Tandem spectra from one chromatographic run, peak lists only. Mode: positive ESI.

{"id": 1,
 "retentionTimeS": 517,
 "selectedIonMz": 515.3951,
 "msms": [[189.0910, 8.6], [221.0956, 8.1], [272.1885, 9.7], [354.2864, 10.3], [473.2861, 11.7], [473.7258, 8.9], [512.3567, 12.3], [513.3416, 12.0], [513.3609, 15.8], [515.3916, 100.0]]}

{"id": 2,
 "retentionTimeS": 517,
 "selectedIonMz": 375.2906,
 "msms": [[145.0640, 4.8], [152.1041, 4.3], [231.1419, 5.2], [241.1239, 5.0], [336.7723, 4.9], [353.2868, 5.2], [354.2741, 6.3], [356.7707, 4.9], [357.2106, 5.9], [375.2875, 100.0]]}

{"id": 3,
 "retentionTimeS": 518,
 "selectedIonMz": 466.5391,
 "msms": [[149.0173, 11.4], [153.1245, 8.9], [181.1596, 9.2], [204.9444, 8.7], [367.2816, 10.2], [374.2732, 9.5], [397.3117, 10.5], [423.2372, 27.9], [464.2776, 10.7], [466.5342, 100.0]]}

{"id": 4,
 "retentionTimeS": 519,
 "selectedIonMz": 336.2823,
 "msms": [[98.9741, 52.8], [131.0001, 100.0], [149.0131, 60.6], [151.1508, 53.5], [187.1340, 90.5], [196.1400, 84.2], [269.0356, 44.1], [273.1844, 47.2], [281.2155, 57.5], [317.2409, 56.7]]}

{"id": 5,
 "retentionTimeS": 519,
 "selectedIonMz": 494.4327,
 "msms": [[178.1262, 6.8], [187.1371, 9.0], [196.1380, 8.8], [336.2783, 100.0], [336.7802, 40.5], [337.2813, 11.2], [338.2745, 7.9], [356.7910, 6.5], [373.2587, 5.2], [457.3288, 6.0]]}

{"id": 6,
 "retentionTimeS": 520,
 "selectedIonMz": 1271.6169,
 "msms": [[122.0784, 10.3], [145.1073, 14.7], [183.1205, 12.6], [226.9521, 10.3], [440.2265, 11.5], [595.1313, 10.7], [611.3456, 14.3], [703.4767, 10.9], [811.5577, 15.2], [1271.6016, 100.0]]}

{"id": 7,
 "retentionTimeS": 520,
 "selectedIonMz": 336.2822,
 "msms": [[178.1291, 10.2], [187.1419, 17.1], [196.1391, 7.1], [205.1425, 5.9], [207.1413, 6.9], [240.2377, 8.5], [273.1909, 6.3], [302.7162, 5.8], [304.1966, 6.3], [336.2784, 100.0]]}

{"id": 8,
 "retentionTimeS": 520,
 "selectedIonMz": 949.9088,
 "msms": [[149.0658, 60.9], [191.1491, 60.9], [368.1378, 67.8], [439.2267, 89.7], [482.2192, 88.5], [485.3273, 62.1], [782.8929, 62.1], [806.3608, 67.8], [913.3908, 100.0], [947.5553, 77.0]]}

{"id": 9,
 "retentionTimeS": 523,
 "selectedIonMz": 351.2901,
 "msms": [[204.1131, 9.8], [212.0887, 13.5], [240.2375, 8.8], [293.1905, 9.2], [293.2509, 10.8], [295.2892, 8.2], [318.3430, 8.2], [331.3039, 20.7], [349.7747, 10.6], [351.2848, 100.0]]}

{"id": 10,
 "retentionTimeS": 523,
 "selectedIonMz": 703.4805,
 "msms": [[301.1320, 48.8], [369.2993, 63.4], [437.2548, 52.9], [451.1922, 48.0], [576.3953, 56.9], [577.3652, 54.5], [617.4011, 100.0], [618.3988, 52.9], [644.4523, 48.0], [701.4537, 83.8]]}

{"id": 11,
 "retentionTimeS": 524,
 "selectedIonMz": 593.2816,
 "msms": [[505.2260, 2.6], [533.2521, 12.8], [533.4561, 2.5], [534.2586, 4.8], [535.2568, 4.4], [590.3873, 2.8], [591.3592, 5.2], [591.4263, 4.6], [591.4692, 2.8], [593.2751, 100.0]]}

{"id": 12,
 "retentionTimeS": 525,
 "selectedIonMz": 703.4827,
 "msms": [[195.1015, 10.6], [569.3527, 9.2], [577.3685, 8.5], [617.4057, 14.4], [618.3956, 12.9], [657.4365, 13.3], [686.4637, 10.5], [700.4163, 10.3], [701.4592, 28.0], [703.4728, 100.0]]}

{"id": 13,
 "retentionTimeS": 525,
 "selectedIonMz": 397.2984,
 "msms": [[149.0998, 9.0], [201.1215, 17.5], [261.2576, 9.4], [271.3320, 9.0], [274.1292, 10.7], [353.1857, 10.5], [375.3250, 9.2], [381.3108, 19.6], [395.3699, 10.2], [397.2929, 100.0]]}

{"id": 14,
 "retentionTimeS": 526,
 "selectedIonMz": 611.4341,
 "msms": [[148.1245, 10.2], [462.2032, 15.3], [485.3235, 15.0], [522.2517, 10.6], [549.2510, 37.6], [550.2542, 31.5], [581.2744, 10.6], [609.2687, 100.0], [609.4034, 14.2], [611.4263, 45.7]]}

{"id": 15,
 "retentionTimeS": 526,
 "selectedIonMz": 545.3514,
 "msms": [[194.0549, 9.6], [195.0987, 9.8], [199.1477, 9.6], [235.0942, 37.3], [279.2240, 10.5], [335.7443, 9.4], [489.3254, 9.6], [503.2978, 9.9], [543.3983, 16.9], [545.3439, 100.0]]}

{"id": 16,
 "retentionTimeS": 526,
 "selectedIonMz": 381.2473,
 "msms": [[143.0075, 4.4], [161.0640, 5.6], [173.1362, 4.8], [245.0835, 6.0], [250.1131, 5.5], [308.6732, 5.2], [333.3126, 4.4], [363.2849, 4.6], [379.2848, 11.5], [381.2423, 100.0]]}

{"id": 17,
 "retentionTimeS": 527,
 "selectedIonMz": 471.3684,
 "msms": [[113.0593, 52.1], [177.1318, 67.7], [195.1043, 57.3], [201.1074, 66.7], [247.1725, 52.1], [277.1725, 54.2], [405.1533, 56.2], [411.7056, 58.3], [412.7967, 64.6], [469.3067, 100.0]]}

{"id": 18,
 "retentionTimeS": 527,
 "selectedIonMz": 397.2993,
 "msms": [[133.0663, 57.1], [133.1030, 61.2], [137.1284, 53.0], [161.1297, 68.4], [295.2517, 56.1], [365.3168, 63.2], [367.3362, 57.1], [374.2153, 63.2], [381.3180, 100.0], [394.7489, 54.1]]}

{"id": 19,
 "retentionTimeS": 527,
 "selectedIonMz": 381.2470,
 "msms": [[159.1188, 1.8], [252.1621, 1.8], [263.1556, 1.8], [351.1872, 2.0], [361.2102, 1.8], [365.3195, 3.0], [378.2996, 2.4], [379.2823, 4.0], [379.3209, 4.9], [381.2429, 100.0]]}

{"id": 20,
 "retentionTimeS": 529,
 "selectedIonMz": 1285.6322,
 "msms": [[115.0508, 84.5], [371.7856, 81.7], [583.4047, 91.6], [603.5048, 73.3], [658.3745, 88.8], [709.3497, 83.1], [725.4466, 77.5], [914.2881, 70.4], [1085.6479, 70.4], [1283.6743, 100.0]]}

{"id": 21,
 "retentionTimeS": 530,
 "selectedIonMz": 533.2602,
 "msms": [[487.2450, 4.1], [489.2582, 3.1], [500.2196, 7.7], [501.2179, 4.9], [515.2435, 21.8], [516.2479, 10.2], [530.4066, 4.0], [531.2380, 3.6], [531.4358, 6.2], [533.2548, 100.0]]}

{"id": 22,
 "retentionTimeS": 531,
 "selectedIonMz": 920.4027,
 "msms": [[386.1519, 11.7], [471.3403, 11.4], [481.1750, 10.9], [601.4088, 11.1], [602.4076, 10.5], [645.4636, 10.5], [739.3053, 10.7], [825.3574, 13.0], [902.4847, 10.7], [920.3918, 100.0]]}

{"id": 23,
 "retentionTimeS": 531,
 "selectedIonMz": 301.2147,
 "msms": [[96.0828, 5.4], [135.1198, 6.0], [240.2415, 15.7], [257.2459, 22.7], [258.2503, 100.0], [259.2509, 11.1], [276.2628, 26.7], [277.2639, 7.9], [293.7011, 5.9], [301.2109, 96.5]]}

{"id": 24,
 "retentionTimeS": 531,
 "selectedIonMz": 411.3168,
 "msms": [[145.1000, 9.7], [173.0946, 64.0], [175.1100, 25.7], [191.1069, 30.5], [192.1072, 15.1], [393.3106, 19.5], [394.3172, 11.1], [409.2871, 10.4], [409.3357, 8.1], [411.3170, 100.0]]}

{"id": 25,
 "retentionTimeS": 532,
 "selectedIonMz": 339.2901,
 "msms": [[241.2489, 5.9], [257.2441, 9.6], [285.2224, 5.9], [294.2301, 10.4], [295.1928, 6.7], [296.1919, 6.9], [314.2108, 5.7], [331.2194, 8.7], [337.3071, 100.0], [339.2868, 98.1]]}

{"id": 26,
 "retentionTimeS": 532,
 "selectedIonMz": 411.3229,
 "msms": [[173.0963, 100.0], [174.1007, 39.3], [175.1103, 22.5], [191.1053, 64.2], [192.1082, 15.6], [213.1250, 16.0], [393.3175, 28.2], [394.3173, 17.7], [409.2977, 14.8], [409.3235, 15.5]]}

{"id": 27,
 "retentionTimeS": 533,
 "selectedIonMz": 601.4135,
 "msms": [[149.0966, 7.2], [193.1215, 15.5], [263.1271, 7.6], [301.2083, 12.3], [302.2127, 7.3], [531.4335, 8.0], [543.3932, 7.5], [598.3876, 6.4], [599.3774, 18.0], [601.4051, 100.0]]}

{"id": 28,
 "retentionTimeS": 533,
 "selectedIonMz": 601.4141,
 "msms": [[108.0167, 33.6], [163.0709, 34.6], [193.1208, 100.0], [247.1260, 39.8], [263.1227, 36.0], [301.2088, 44.6], [531.4400, 33.6], [598.4106, 33.2], [599.3946, 69.7], [599.4501, 30.3]]}

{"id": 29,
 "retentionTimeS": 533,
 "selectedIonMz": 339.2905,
 "msms": [[257.2466, 11.6], [294.2291, 10.3], [295.1923, 12.3], [297.3086, 11.2], [303.2322, 13.0], [313.2029, 20.7], [331.2153, 12.4], [332.2200, 12.4], [337.3069, 60.0], [339.2861, 100.0]]}

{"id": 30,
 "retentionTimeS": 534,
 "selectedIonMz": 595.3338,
 "msms": [[295.1928, 6.2], [301.2126, 6.0], [313.2029, 11.4], [331.2144, 8.8], [533.2549, 6.4], [552.4326, 9.1], [567.3376, 6.3], [593.2780, 13.0], [593.4127, 18.9], [595.3292, 100.0]]}

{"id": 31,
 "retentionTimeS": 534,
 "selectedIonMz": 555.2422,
 "msms": [[295.1963, 8.5], [301.2113, 100.0], [302.2126, 25.0], [313.2029, 9.1], [404.8371, 7.9], [413.3457, 7.5], [413.8545, 7.8], [552.3973, 7.8], [553.2626, 7.9], [555.2354, 11.5]]}

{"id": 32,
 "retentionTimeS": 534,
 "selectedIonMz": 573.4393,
 "msms": [[141.0531, 3.0], [144.0901, 2.9], [151.0749, 2.9], [235.0964, 3.0], [346.2445, 3.0], [411.2012, 2.9], [570.4544, 3.5], [571.3669, 4.3], [571.4388, 6.2], [573.4324, 100.0]]}

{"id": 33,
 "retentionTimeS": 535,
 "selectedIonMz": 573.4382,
 "msms": [[313.2046, 4.6], [355.1861, 4.2], [379.6562, 4.7], [413.8409, 4.1], [509.2170, 4.1], [553.4611, 4.1], [570.5076, 5.3], [571.3857, 8.3], [571.4351, 6.0], [573.4340, 100.0]]}

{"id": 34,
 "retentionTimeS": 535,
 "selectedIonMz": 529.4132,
 "msms": [[265.1000, 4.2], [460.2192, 4.2], [461.2252, 4.3], [471.2469, 4.7], [477.2368, 4.0], [500.2196, 4.9], [515.2430, 29.4], [516.2496, 4.7], [527.3630, 4.7], [529.4061, 100.0]]}

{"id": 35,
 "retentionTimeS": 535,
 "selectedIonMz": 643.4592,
 "msms": [[269.1335, 15.8], [301.2133, 14.5], [311.1903, 16.6], [436.3186, 17.9], [503.3621, 13.0], [569.4534, 14.7], [626.4415, 13.6], [641.3947, 36.3], [641.4357, 21.3], [643.4534, 100.0]]}

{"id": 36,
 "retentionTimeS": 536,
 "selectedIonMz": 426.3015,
 "msms": [[109.0998, 10.0], [121.0996, 13.5], [159.0950, 10.2], [257.1945, 10.6], [295.1994, 17.7], [331.2129, 12.8], [376.7262, 10.2], [407.2877, 10.0], [407.3250, 13.0], [426.2968, 100.0]]}

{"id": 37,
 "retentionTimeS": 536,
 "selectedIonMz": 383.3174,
 "msms": [[219.1348, 4.9], [295.1934, 8.4], [313.2050, 6.5], [314.2106, 4.7], [331.2194, 7.3], [332.2210, 3.9], [365.3192, 4.5], [381.2548, 22.2], [381.2935, 10.4], [383.3127, 100.0]]}

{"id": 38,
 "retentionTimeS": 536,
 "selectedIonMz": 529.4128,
 "msms": [[471.2556, 6.2], [473.2361, 4.8], [485.1948, 4.3], [487.2501, 3.9], [489.2516, 3.9], [500.2118, 3.9], [515.2444, 20.0], [526.4082, 4.2], [527.4049, 3.9], [529.4055, 100.0]]}

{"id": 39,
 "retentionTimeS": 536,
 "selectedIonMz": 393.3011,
 "msms": [[106.0768, 8.8], [215.0206, 9.5], [221.2227, 8.8], [245.2238, 15.2], [293.1284, 8.8], [313.1632, 18.1], [331.1736, 20.8], [372.1995, 18.6], [391.3156, 11.8], [393.2973, 100.0]]}

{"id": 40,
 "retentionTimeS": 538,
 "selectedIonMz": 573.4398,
 "msms": [[263.2332, 7.2], [275.1152, 6.6], [317.1765, 6.3], [409.1491, 7.5], [482.4332, 6.7], [570.3515, 8.1], [571.2291, 22.3], [571.3575, 20.6], [571.4385, 9.4], [573.4315, 100.0]]}

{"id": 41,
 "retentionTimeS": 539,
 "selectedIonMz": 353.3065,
 "msms": [[149.1290, 2.4], [203.1787, 2.5], [257.7979, 2.2], [307.2415, 2.6], [322.7581, 2.2], [323.2160, 2.3], [331.2285, 2.4], [331.3077, 2.2], [334.2834, 2.9], [353.3028, 100.0]]}

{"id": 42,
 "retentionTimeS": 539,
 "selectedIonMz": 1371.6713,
 "msms": [[161.1272, 86.7], [236.2135, 81.7], [549.2919, 83.3], [625.4505, 90.0], [645.4685, 88.4], [675.4968, 85.0], [721.4960, 93.4], [743.4619, 100.0], [756.4119, 86.7], [848.4704, 83.3]]}

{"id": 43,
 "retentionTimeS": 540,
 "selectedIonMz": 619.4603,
 "msms": [[155.1357, 11.3], [179.1773, 11.3], [247.1849, 11.5], [287.1448, 13.5], [300.1520, 13.5], [378.2726, 11.1], [616.3931, 15.9], [616.4587, 14.9], [617.4293, 59.5], [619.4529, 100.0]]}

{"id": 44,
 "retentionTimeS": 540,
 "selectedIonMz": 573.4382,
 "msms": [[147.1209, 26.3], [162.0544, 35.4], [189.1593, 26.3], [233.1340, 26.3], [235.0937, 63.6], [403.3005, 26.3], [483.1723, 28.7], [571.2323, 100.0], [571.3609, 87.1], [571.4241, 33.5]]}

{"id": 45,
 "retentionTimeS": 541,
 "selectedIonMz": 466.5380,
 "msms": [[214.9767, 7.7], [298.8087, 9.5], [321.2097, 12.6], [353.3006, 56.6], [354.3057, 7.9], [387.2712, 12.3], [426.2570, 7.2], [434.1706, 8.4], [450.3146, 9.1], [466.5337, 100.0]]}

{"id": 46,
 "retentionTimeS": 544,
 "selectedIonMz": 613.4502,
 "msms": [[284.2941, 100.0], [285.2970, 23.9], [327.2247, 32.1], [328.2300, 16.3], [331.2396, 11.8], [346.2592, 14.7], [351.2134, 50.8], [352.2122, 20.2], [549.4601, 13.5], [613.4415, 95.0]]}

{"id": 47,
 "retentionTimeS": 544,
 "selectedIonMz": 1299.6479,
 "msms": [[197.1083, 10.7], [441.2208, 10.1], [471.1862, 14.0], [477.2279, 12.6], [507.1978, 10.5], [577.3687, 12.5], [613.2896, 13.8], [690.5085, 12.1], [899.4365, 14.2], [1299.6353, 100.0]]}

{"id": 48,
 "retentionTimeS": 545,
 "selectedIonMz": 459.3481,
 "msms": [[140.0714, 9.7], [168.0651, 40.4], [230.1624, 7.1], [279.9562, 7.8], [313.2095, 8.0], [352.7781, 7.1], [443.3595, 12.4], [456.3674, 8.7], [457.3240, 12.6], [459.3446, 100.0]]}

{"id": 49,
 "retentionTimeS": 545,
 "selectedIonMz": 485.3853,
 "msms": [[140.0714, 5.2], [183.0666, 5.8], [189.1073, 6.8], [210.1542, 6.1], [245.1583, 5.7], [441.3415, 7.6], [465.7797, 5.7], [482.3612, 8.4], [483.3411, 10.3], [485.3787, 100.0]]}

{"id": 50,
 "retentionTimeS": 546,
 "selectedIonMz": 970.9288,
 "msms": [[395.1920, 15.2], [397.3275, 15.2], [453.0504, 15.2], [490.3616, 17.6], [601.4193, 16.9], [825.3514, 22.0], [967.6077, 30.6], [967.8975, 19.6], [968.9319, 17.4], [970.9246, 100.0]]}

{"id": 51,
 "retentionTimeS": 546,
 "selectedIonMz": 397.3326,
 "msms": [[93.0673, 3.8], [145.0497, 3.6], [165.1641, 4.0], [173.0956, 8.1], [191.0987, 3.8], [376.7839, 4.3], [381.3175, 5.1], [395.2827, 4.9], [395.3171, 6.9], [397.3291, 100.0]]}

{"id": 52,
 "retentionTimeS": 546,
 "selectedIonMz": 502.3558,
 "msms": [[119.0821, 8.3], [146.1015, 4.6], [149.1314, 5.1], [208.0545, 16.7], [208.1161, 4.7], [230.0779, 5.2], [351.2135, 6.0], [379.3341, 5.1], [500.3635, 4.7], [502.3501, 100.0]]}

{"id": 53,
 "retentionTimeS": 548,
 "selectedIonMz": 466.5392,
 "msms": [[143.0694, 5.5], [242.2887, 3.9], [305.0756, 3.9], [398.3201, 3.9], [404.3030, 3.8], [438.8282, 3.9], [446.3793, 3.9], [463.3635, 5.8], [463.4247, 3.9], [466.5352, 100.0]]}

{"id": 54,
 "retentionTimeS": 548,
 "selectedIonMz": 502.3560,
 "msms": [[135.1152, 12.7], [171.1179, 11.4], [402.2264, 14.1], [453.7456, 11.0], [464.4879, 11.6], [499.2863, 16.0], [499.3549, 34.4], [499.7711, 13.9], [500.3644, 21.4], [502.3507, 100.0]]}

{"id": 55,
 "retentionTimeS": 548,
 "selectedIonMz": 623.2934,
 "msms": [[145.1001, 10.1], [435.2151, 12.0], [462.1963, 8.7], [463.2054, 10.9], [475.2052, 9.2], [563.2644, 44.2], [564.2630, 26.2], [565.2592, 12.6], [620.4331, 9.7], [623.2887, 100.0]]}

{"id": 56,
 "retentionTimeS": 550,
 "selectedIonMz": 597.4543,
 "msms": [[216.0931, 11.6], [330.2544, 17.5], [378.2845, 15.1], [410.3017, 11.4], [576.4271, 17.9], [594.4395, 24.8], [595.3332, 13.8], [595.3679, 40.3], [595.4339, 27.4], [597.4476, 100.0]]}

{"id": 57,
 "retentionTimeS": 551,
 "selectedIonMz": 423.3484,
 "msms": [[173.0958, 6.1], [189.1701, 3.9], [331.2152, 6.8], [405.3612, 5.8], [406.4801, 4.2], [409.3425, 5.2], [420.3076, 7.8], [420.3584, 5.7], [421.3604, 5.3], [423.3431, 100.0]]}

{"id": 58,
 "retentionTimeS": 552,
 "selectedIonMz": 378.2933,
 "msms": [[157.1077, 21.4], [179.0440, 19.1], [206.1995, 18.7], [251.1212, 19.1], [255.1935, 27.9], [339.1845, 23.7], [341.2975, 26.0], [348.8041, 19.1], [375.2899, 25.2], [376.3195, 100.0]]}

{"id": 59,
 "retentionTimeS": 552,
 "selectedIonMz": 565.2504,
 "msms": [[420.2317, 18.7], [493.2569, 13.8], [494.2577, 10.4], [503.2404, 27.9], [504.2396, 15.5], [505.2201, 10.3], [521.2507, 21.7], [562.4167, 10.8], [563.3678, 20.9], [565.2453, 100.0]]}

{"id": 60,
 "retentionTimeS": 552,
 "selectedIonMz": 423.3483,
 "msms": [[113.0719, 10.9], [135.1183, 9.8], [215.1400, 9.5], [313.2005, 18.0], [353.3008, 15.8], [385.3033, 10.6], [392.7856, 9.8], [407.3623, 10.7], [421.3046, 12.2], [423.3437, 100.0]]}

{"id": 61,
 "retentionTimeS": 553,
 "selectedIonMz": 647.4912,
 "msms": [[477.3452, 14.1], [519.3680, 20.1], [559.3966, 26.6], [560.3987, 20.9], [561.2775, 13.9], [561.4156, 14.9], [643.4545, 15.1], [644.4154, 26.6], [645.4684, 52.5], [647.4849, 100.0]]}

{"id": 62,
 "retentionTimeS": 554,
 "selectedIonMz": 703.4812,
 "msms": [[183.0634, 13.7], [369.1902, 11.8], [536.3575, 10.4], [557.3811, 10.2], [576.3960, 16.8], [577.3705, 10.4], [617.4013, 46.9], [618.4005, 18.4], [701.4487, 11.9], [703.4740, 100.0]]}

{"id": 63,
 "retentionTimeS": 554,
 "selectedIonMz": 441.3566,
 "msms": [[145.1011, 3.9], [147.1208, 3.9], [159.1224, 4.7], [241.1918, 4.5], [341.2478, 4.4], [343.3410, 8.4], [383.3328, 4.1], [409.3359, 5.2], [439.3255, 4.4], [441.3536, 100.0]]}

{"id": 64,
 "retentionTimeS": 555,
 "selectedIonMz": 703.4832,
 "msms": [[355.1764, 13.1], [369.1877, 14.3], [521.3453, 14.6], [575.3782, 14.7], [617.3978, 41.0], [618.3992, 16.7], [657.4314, 40.7], [658.4354, 20.8], [659.4454, 13.5], [703.4745, 100.0]]}

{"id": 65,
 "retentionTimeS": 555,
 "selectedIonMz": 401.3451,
 "msms": [[95.0846, 9.5], [159.1143, 7.2], [175.1125, 10.0], [221.1606, 6.1], [276.2357, 5.9], [383.3290, 13.2], [384.3354, 10.3], [398.3940, 6.0], [399.3194, 15.7], [401.3401, 100.0]]}

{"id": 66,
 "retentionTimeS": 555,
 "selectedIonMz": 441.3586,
 "msms": [[149.1339, 5.2], [191.1051, 4.2], [279.1909, 4.4], [301.2214, 5.0], [343.3411, 7.4], [423.3612, 4.2], [439.2766, 5.8], [439.3203, 5.5], [439.3678, 7.4], [441.3562, 100.0]]}

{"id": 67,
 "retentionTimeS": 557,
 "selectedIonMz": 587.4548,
 "msms": [[149.0683, 10.3], [155.0838, 9.8], [256.2642, 9.5], [345.2601, 10.9], [469.3693, 9.2], [485.3593, 10.1], [499.3463, 10.0], [567.4420, 10.9], [585.4180, 16.6], [587.4500, 100.0]]}

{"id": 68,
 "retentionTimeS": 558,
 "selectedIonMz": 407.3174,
 "msms": [[95.0982, 6.4], [113.0636, 5.4], [159.1125, 4.9], [211.1423, 4.5], [218.2078, 6.0], [257.2424, 4.6], [373.2845, 4.6], [399.7276, 5.0], [405.3311, 11.5], [407.3132, 100.0]]}

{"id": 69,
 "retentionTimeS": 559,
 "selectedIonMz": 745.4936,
 "msms": [[237.1068, 12.6], [351.1728, 10.9], [405.2032, 11.4], [411.2009, 12.9], [560.3549, 10.6], [619.3764, 11.1], [620.3869, 10.1], [727.4734, 12.6], [743.4844, 15.4], [745.4849, 100.0]]}

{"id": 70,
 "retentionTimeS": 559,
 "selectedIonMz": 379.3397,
 "msms": [[117.0687, 21.0], [125.1311, 15.7], [157.1005, 22.8], [159.1188, 18.8], [171.1159, 15.5], [253.1949, 16.9], [267.2041, 21.8], [295.2428, 23.0], [309.2602, 33.7], [379.3347, 100.0]]}

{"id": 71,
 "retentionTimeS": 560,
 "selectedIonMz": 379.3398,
 "msms": [[119.0842, 14.0], [125.1304, 35.4], [145.0998, 17.2], [201.1626, 16.4], [225.1590, 14.7], [239.1768, 14.6], [253.1957, 23.6], [295.2454, 21.0], [296.2478, 15.7], [379.3351, 100.0]]}

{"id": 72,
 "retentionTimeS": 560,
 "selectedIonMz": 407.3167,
 "msms": [[93.1019, 7.9], [107.0857, 9.3], [123.0832, 8.1], [213.1685, 8.6], [283.1723, 8.3], [337.3290, 7.7], [390.3758, 9.1], [392.3051, 8.1], [405.3181, 15.7], [407.3109, 100.0]]}

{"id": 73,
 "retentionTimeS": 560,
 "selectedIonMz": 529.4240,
 "msms": [[91.0602, 73.9], [265.1971, 67.0], [401.2990, 70.5], [401.3270, 100.0], [434.3243, 68.2], [447.3999, 62.5], [512.4105, 96.6], [515.2346, 81.8], [526.2256, 75.0], [527.3971, 70.5]]}

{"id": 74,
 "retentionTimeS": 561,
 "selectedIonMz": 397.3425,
 "msms": [[159.1148, 41.4], [219.2052, 48.1], [253.1966, 41.4], [255.2085, 43.8], [271.2007, 100.0], [309.2653, 46.9], [327.2717, 37.9], [379.3357, 81.6], [380.3359, 39.1], [395.3317, 67.2]]}

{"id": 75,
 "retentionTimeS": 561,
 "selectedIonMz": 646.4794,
 "msms": [[347.2488, 28.0], [519.3649, 54.7], [520.3843, 37.8], [539.4001, 25.7], [587.2547, 33.2], [599.4235, 36.5], [600.4194, 37.8], [643.4614, 74.9], [644.4492, 55.4], [646.4753, 100.0]]}

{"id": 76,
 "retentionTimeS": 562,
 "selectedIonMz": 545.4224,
 "msms": [[179.0735, 5.2], [193.0178, 5.6], [209.0650, 6.2], [235.0941, 12.7], [236.0913, 11.7], [291.0027, 5.7], [295.1561, 5.4], [530.3887, 5.7], [543.4127, 9.2], [545.4154, 100.0]]}

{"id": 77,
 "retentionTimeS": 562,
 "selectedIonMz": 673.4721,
 "msms": [[309.2005, 15.2], [399.3215, 5.1], [409.2191, 7.4], [410.2251, 5.4], [504.3488, 5.0], [506.3502, 7.6], [547.3569, 10.3], [548.3662, 5.4], [671.4541, 13.5], [673.4637, 100.0]]}

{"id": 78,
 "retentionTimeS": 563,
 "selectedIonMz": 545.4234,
 "msms": [[161.1349, 17.5], [163.1166, 11.6], [235.0920, 100.0], [263.1193, 12.5], [343.7048, 12.7], [359.1883, 11.8], [542.4084, 17.0], [542.4454, 16.7], [543.4162, 58.0], [545.4169, 95.3]]}

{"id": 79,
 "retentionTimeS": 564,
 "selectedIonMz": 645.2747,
 "msms": [[499.3833, 4.2], [537.2283, 5.1], [559.3990, 4.9], [559.4418, 4.3], [585.2441, 7.3], [586.2547, 8.0], [613.2407, 11.1], [614.2426, 5.3], [643.4495, 12.0], [645.2675, 100.0]]}

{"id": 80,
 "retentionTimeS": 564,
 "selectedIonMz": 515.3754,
 "msms": [[97.1038, 3.8], [167.1085, 4.4], [170.1064, 3.8], [188.1095, 4.6], [280.0759, 3.8], [296.0661, 4.4], [392.1274, 3.8], [477.3915, 3.8], [513.2214, 4.8], [515.3682, 100.0]]}

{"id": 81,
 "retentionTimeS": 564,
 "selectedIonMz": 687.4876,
 "msms": [[121.1126, 10.2], [353.1946, 11.4], [435.2769, 15.7], [520.3705, 9.6], [561.3796, 14.2], [625.4436, 12.2], [627.4666, 16.2], [685.3586, 10.7], [685.4619, 58.3], [687.4799, 100.0]]}

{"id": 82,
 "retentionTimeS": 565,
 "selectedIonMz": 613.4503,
 "msms": [[163.1113, 12.2], [164.0648, 13.0], [279.9893, 12.2], [549.3757, 13.9], [592.4433, 19.9], [611.2710, 15.1], [611.3566, 12.8], [611.4059, 17.8], [611.4598, 25.5], [613.4423, 100.0]]}

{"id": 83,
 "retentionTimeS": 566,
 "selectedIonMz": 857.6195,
 "msms": [[226.9458, 6.4], [249.1131, 5.1], [425.3006, 7.4], [480.6948, 5.1], [537.2965, 5.1], [577.4056, 9.6], [578.4120, 5.8], [697.8441, 5.1], [732.3891, 7.7], [857.6119, 100.0]]}

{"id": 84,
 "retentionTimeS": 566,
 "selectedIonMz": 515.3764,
 "msms": [[135.0665, 11.2], [143.1074, 14.0], [147.1184, 11.4], [257.1176, 12.5], [314.2830, 11.9], [339.2836, 11.2], [407.3314, 11.0], [490.0916, 11.2], [513.4141, 12.1], [515.3694, 100.0]]}

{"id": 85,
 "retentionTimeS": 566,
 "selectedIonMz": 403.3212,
 "msms": [[138.1394, 9.8], [149.1362, 10.6], [173.0916, 12.5], [187.1199, 9.1], [247.1661, 10.3], [339.1810, 10.8], [383.2787, 9.9], [383.3683, 9.1], [401.3408, 35.9], [403.3178, 100.0]]}

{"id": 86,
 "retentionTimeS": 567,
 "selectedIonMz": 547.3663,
 "msms": [[235.0938, 36.6], [236.0991, 6.4], [321.2012, 3.9], [383.1153, 3.9], [415.2631, 4.2], [544.4277, 10.0], [545.3527, 4.3], [545.3836, 7.7], [545.4257, 19.9], [547.3607, 100.0]]}

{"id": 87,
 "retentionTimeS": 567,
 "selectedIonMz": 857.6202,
 "msms": [[215.0411, 12.5], [226.9520, 15.0], [237.0708, 17.1], [288.1745, 13.6], [397.3244, 13.8], [411.2979, 12.9], [431.1363, 12.5], [854.5110, 16.1], [855.4402, 13.4], [857.6093, 100.0]]}

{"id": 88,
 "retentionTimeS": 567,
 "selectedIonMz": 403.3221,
 "msms": [[97.0647, 12.6], [157.1004, 12.6], [161.1282, 9.6], [165.1667, 8.7], [221.1543, 10.5], [369.3799, 8.8], [383.3312, 32.0], [384.3351, 12.1], [401.3391, 45.4], [403.3174, 100.0]]}

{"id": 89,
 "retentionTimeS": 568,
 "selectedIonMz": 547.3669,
 "msms": [[235.0939, 34.1], [236.1001, 5.1], [269.1367, 5.4], [277.2522, 3.1], [480.3898, 3.7], [544.4297, 7.0], [545.3644, 5.1], [545.4179, 5.8], [545.4330, 5.3], [547.3605, 100.0]]}

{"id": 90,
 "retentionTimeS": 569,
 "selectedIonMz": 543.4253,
 "msms": [[143.0837, 10.9], [195.0974, 24.8], [235.0946, 52.8], [361.2811, 13.1], [415.1091, 11.7], [438.3214, 11.1], [507.3838, 10.4], [541.3799, 19.4], [541.4120, 13.3], [543.4220, 100.0]]}

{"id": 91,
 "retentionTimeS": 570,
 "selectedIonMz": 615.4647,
 "msms": [[151.0749, 15.5], [196.1036, 13.1], [211.0921, 29.1], [328.2414, 18.6], [596.4396, 14.2], [597.4430, 13.3], [612.4688, 31.0], [613.3817, 16.2], [613.4443, 62.3], [615.4592, 100.0]]}

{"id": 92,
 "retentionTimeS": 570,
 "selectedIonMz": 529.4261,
 "msms": [[258.1976, 9.8], [398.3239, 8.4], [485.3517, 8.6], [485.3910, 9.8], [486.3625, 13.2], [487.3691, 8.5], [500.8750, 8.3], [527.3427, 10.8], [527.4056, 12.5], [529.4198, 100.0]]}

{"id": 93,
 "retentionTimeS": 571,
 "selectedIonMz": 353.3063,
 "msms": [[166.9723, 3.1], [180.1831, 3.8], [186.0093, 3.5], [223.2491, 3.6], [253.2960, 3.1], [313.2078, 3.9], [331.3012, 4.3], [335.2230, 3.6], [351.2358, 3.5], [353.3025, 100.0]]}

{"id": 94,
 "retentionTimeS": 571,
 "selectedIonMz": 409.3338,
 "msms": [[109.1032, 35.9], [144.0901, 37.1], [145.0976, 44.3], [159.1149, 33.0], [197.1390, 39.5], [209.1426, 36.5], [224.1273, 33.5], [257.1858, 72.5], [391.3122, 36.5], [407.3130, 100.0]]}

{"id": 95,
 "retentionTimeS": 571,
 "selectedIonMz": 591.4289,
 "msms": [[184.8860, 6.9], [506.3165, 7.0], [555.3783, 5.7], [571.4675, 6.7], [573.3950, 7.2], [588.4503, 9.8], [589.3697, 11.0], [589.4503, 10.1], [589.4669, 15.9], [591.4224, 100.0]]}

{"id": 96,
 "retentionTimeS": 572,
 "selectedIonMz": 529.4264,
 "msms": [[119.0907, 51.2], [159.1174, 42.4], [187.1554, 53.6], [217.0185, 43.2], [313.2783, 81.6], [426.2119, 43.2], [485.3658, 65.6], [507.9509, 48.0], [526.3917, 46.4], [527.3970, 100.0]]}

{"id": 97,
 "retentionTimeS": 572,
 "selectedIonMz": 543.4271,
 "msms": [[161.1348, 5.5], [303.0486, 5.5], [451.3874, 7.1], [504.9812, 5.4], [508.8035, 6.5], [522.4383, 6.0], [540.4224, 5.9], [541.4059, 8.8], [541.4404, 10.8], [543.4207, 100.0]]}

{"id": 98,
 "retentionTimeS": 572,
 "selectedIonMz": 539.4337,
 "msms": [[209.1196, 43.0], [284.2014, 50.0], [435.2621, 41.4], [451.3996, 45.3], [480.4550, 44.5], [484.4331, 44.5], [501.3617, 51.5], [536.6146, 48.5], [537.3703, 69.5], [537.4362, 100.0]]}

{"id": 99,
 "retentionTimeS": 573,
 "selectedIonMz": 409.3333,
 "msms": [[118.0895, 3.5], [150.1321, 3.1], [257.1831, 4.2], [313.1895, 3.4], [334.6660, 3.2], [391.3498, 3.5], [393.3394, 6.0], [407.2227, 3.6], [407.3096, 11.5], [409.3276, 100.0]]}

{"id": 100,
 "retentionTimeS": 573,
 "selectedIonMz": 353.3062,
 "msms": [[131.9620, 9.5], [132.8828, 10.9], [194.0772, 8.7], [216.9425, 12.8], [237.1506, 8.9], [313.2954, 18.8], [331.3030, 14.8], [332.3071, 10.3], [351.2287, 9.7], [353.3024, 100.0]]}

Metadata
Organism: Cyanobacteria
Mass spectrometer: maXis
Preparation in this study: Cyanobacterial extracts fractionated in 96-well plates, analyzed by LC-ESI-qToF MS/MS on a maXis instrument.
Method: LC-ESI-qToF MS/MS, maXis
Dataset: Cyanobacteria
MassIVE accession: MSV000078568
